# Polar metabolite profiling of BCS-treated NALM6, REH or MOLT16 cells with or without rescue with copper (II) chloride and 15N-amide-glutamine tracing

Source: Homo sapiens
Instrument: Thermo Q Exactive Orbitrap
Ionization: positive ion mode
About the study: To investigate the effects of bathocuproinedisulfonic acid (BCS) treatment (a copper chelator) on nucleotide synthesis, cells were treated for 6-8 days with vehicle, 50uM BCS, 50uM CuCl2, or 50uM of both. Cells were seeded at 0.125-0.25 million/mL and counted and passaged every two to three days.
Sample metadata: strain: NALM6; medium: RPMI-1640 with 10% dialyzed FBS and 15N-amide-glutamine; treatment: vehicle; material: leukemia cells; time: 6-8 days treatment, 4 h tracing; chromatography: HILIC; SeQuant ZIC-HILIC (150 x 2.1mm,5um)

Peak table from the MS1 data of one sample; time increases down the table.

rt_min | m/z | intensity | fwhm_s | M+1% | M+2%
3.52 | 244.081 | 8.0e4 | 13 | - | -
3.52 | 267.083 | 7.1e4 | 18 | - | -
3.54 | 140.082 | 5.1e5 | 7 | - | -
3.54 | 98.071 | 4.8e5 | 7 | - | -
3.54 | 112.087 | 4.6e5 | 10 | - | -
3.54 | 136.087 | 4.3e5 | 9 | - | -
3.54 | 73.076 | 3.8e5 | 7 | - | -
3.54 | 894.847 | 3.1e5 | 22 | 41 | 42
3.54 | 163.098 | 3.1e5 | 9 | - | -
3.54 | 110.071 | 2.8e5 | 9 | - | -
3.54 | 97.076 | 2.7e5 | 9 | - | -
3.54 | 154.098 | 2.5e5 | 7 | - | -
3.54 | 152.082 | 2.5e5 | 9 | - | -
3.54 | 179.093 | 2.2e5 | 9 | - | -
3.54 | 164.082 | 1.8e5 | 9 | - | -
3.54 | 148.087 | 1.6e5 | 9 | - | -
3.54 | 202.109 | 1.5e5 | 15 | - | -
3.54 | 139.098 | 1.5e5 | 15 | - | -
3.54 | 128.082 | 1.5e5 | 13 | - | -
3.54 | 164.093 | 1.5e5 | 16 | - | -
3.54 | 181.109 | 1.4e5 | 13 | - | -
3.54 | 234.011 | 1.2e5 | 15 | - | -
3.54 | 97.102 | 1.2e5 | 25 | - | -
3.54 | 115.087 | 1.2e5 | 16 | - | -
3.54 | 145.097 | 8.9e4 | 16 | - | -
3.54 | 330.098 | 8.5e4 | 10 | - | -
3.54 | 188.056 | 7.0e4 | 10 | - | -
3.54 | 213.059 | 6.8e4 | 12 | - | -
3.57 | 269.045 | 6.0e5 | 12 | 12 | -
3.57 | 137.082 | 5.9e5 | 9 | - | -
3.57 | 235.007 | 4.3e5 | 16 | - | -
3.57 | 532.015 | 2.1e5 | 25 | - | -
3.57 | 572.008 | 2.0e5 | 18 | - | -
3.57 | 115.039 | 1.9e5 | 20 | - | -
3.57 | 268.049 | 1.5e5 | 10 | - | -
3.57 | 176.093 | 1.2e5 | 15 | - | -
3.57 | 86.060 | 1.1e5 | 103 | - | -
3.57 | 157.030 | 1.1e5 | 12 | - | -
3.57 | 252.034 | 9.6e4 | 12 | - | -
3.57 | 97.652 | 9.1e4 | 16 | - | -
